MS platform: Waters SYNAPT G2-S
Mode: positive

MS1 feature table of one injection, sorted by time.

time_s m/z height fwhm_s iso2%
1272 500.280 3.3e2 4 -
1273 341.270 4.1e2 4 -
1273 549.332 5.8e2 2 -
1273 230.249 3.8e2 2 -
1273 645.536 3.0e2 2 -
1273 452.319 6.1e2 8 -
1273 279.094 4.8e2 2 -
1273 341.273 4.8e2 2 -
1273 374.256 3.4e2 2 -
1273 434.247 3.3e2 3 -
1273 479.274 3.2e2 3 -
1273 528.883 3.2e2 4 -
1273 564.335 5.7e2 3 -
1273 536.879 5.2e2 1 -
1273 429.092 3.1e2 2 -
1274 395.766 5.2e2 2 -
1274 563.428 4.3e2 1 -
1274 466.815 3.2e2 6 -
1274 270.316 3.8e2 2 -
1274 347.183 3.2e2 4 -
1274 413.324 4.4e2 4 -
1274 254.163 4.4e2 1 -
1274 453.424 4.1e2 6 -
1274 427.411 5.4e2 2 -
1274 496.421 5.7e2 6 -
1274 595.365 5.6e2 2 -
1274 281.292 3.3e2 2 -
1274 373.101 3.2e2 2 -
1275 474.326 5.1e2 1 -
1275 628.500 4.0e2 9 -
1275 545.402 3.0e2 3 -
1275 372.101 5.5e2 3 -
1275 245.066 3.1e2 4 -
1275 614.486 4.1e2 2 -
1275 639.387 3.3e2 6 -
1275 468.125 4.7e2 2 -
1275 373.259 4.6e2 6 -
1275 307.310 3.6e2 4 -
1275 457.350 6.0e2 4 -
1275 395.102 5.6e2 5 -
